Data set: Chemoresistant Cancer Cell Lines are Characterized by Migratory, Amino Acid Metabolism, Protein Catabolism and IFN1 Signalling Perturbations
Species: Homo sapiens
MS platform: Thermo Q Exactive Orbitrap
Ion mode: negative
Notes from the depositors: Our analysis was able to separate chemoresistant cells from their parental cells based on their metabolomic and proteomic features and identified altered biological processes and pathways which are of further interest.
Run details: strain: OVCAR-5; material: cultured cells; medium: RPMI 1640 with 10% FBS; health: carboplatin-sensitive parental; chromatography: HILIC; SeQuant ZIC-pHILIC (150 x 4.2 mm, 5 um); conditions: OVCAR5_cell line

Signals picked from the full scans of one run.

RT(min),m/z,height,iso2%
8.68,414.0978,2.7e5,-
8.69,373.0830,8.9e5,-
8.69,803.4378,5.1e5,-
8.71,175.0471,1.2e6,-
8.71,562.1891,3.0e5,-
8.71,137.0717,2.9e5,-
8.71,325.0430,2.7e5,-
8.72,195.0328,8.9e5,-
8.72,87.0086,7.9e5,-
8.72,196.0725,5.0e5,-
8.72,435.0042,2.7e5,-
8.75,324.0357,5.9e5,-
8.75,473.8339,2.7e5,-
8.77,278.7969,1.3e6,-
8.77,301.7938,2.8e5,-
8.78,206.8361,9.0e5,-
8.78,294.7993,3.7e5,-
8.80,587.2006,1.3e6,-
8.83,144.0299,3.1e5,-
8.90,205.7946,3.1e5,-
8.90,203.7969,3.1e5,-
8.92,276.7987,2.6e6,-
8.92,89.0242,1.5e6,-
8.92,205.8117,5.0e5,-
8.92,288.1088,4.8e5,-
8.95,292.8010,2.6e5,-
8.97,205.8657,4.4e5,-
8.97,292.7328,2.5e5,-
8.98,228.8387,7.1e5,-
8.98,319.7692,4.1e5,-
8.98,205.8163,3.5e5,-
9.00,194.8338,5.8e5,-
9.00,146.9082,5.0e5,-
9.00,178.8657,4.1e5,-
9.01,303.7302,7.1e5,-
9.01,176.8676,4.0e5,-
9.01,88.0402,3.9e5,-
9.01,261.7801,3.1e5,-
9.03,144.0663,1.4e6,-
9.03,315.7732,5.9e5,-
9.03,205.8520,5.4e5,-
9.03,203.8538,4.5e5,-
9.03,296.7976,2.6e5,-
9.04,226.8405,8.1e5,-
9.04,205.8683,3.7e5,-
9.04,406.7038,3.6e5,-
9.04,237.8386,2.7e5,-
9.06,317.7711,7.2e5,-
9.06,259.7825,5.7e5,-
9.06,235.8404,3.1e5,-
9.06,137.9078,2.5e5,-
9.07,198.8294,2.5e5,-
9.09,196.8318,5.9e5,-
9.09,143.9186,2.5e5,-
9.10,98.9336,1.7e6,-
9.10,159.8866,1.2e6,-
9.10,161.8843,8.8e5,-
9.10,257.7848,4.2e5,-
9.10,530.4538,2.8e5,-
9.12,189.8644,1.6e6,-
9.12,190.0717,9.7e5,-
9.12,141.9205,5.6e5,-
9.16,312.6955,3.4e5,-
9.16,290.0127,2.9e5,-
9.18,300.7583,1.1e6,-
9.21,205.8163,4.5e5,-
9.21,203.8187,3.5e5,-
9.22,216.0873,4.0e5,-
9.24,205.7925,2.6e5,-
9.25,142.0507,5.6e5,-
9.25,205.8579,2.5e5,-
9.27,190.0176,4.7e5,-
9.28,293.7703,7.7e5,-
9.28,168.0498,3.3e5,-
9.30,166.0177,2.3e6,-
9.30,191.9837,1.9e6,-
9.30,309.8460,9.5e5,-
9.30,618.3522,6.4e5,-
9.30,311.8435,4.4e5,-
9.31,209.9496,8.6e5,-
9.31,185.1053,7.1e5,-
9.31,307.8484,5.4e5,-
9.31,563.3111,3.8e5,-
9.31,487.3052,3.5e5,-
9.31,287.0320,3.3e5,-
9.31,110.9756,3.0e5,-
9.33,112.0514,2.5e6,-
9.33,193.9818,8.7e5,-
9.33,211.9474,6.4e5,-
9.33,203.8141,4.0e5,-
9.33,231.9763,2.5e5,-
9.34,200.9839,3.5e5,-
9.36,100.9854,7.9e5,-
9.36,205.8673,4.9e5,-
9.36,294.7302,3.9e5,-
9.37,295.7682,1.3e6,-
9.37,205.8056,3.1e5,-
9.42,137.9537,2.5e5,-
9.45,314.6943,3.4e5,-
9.45,89.0298,2.7e5,-
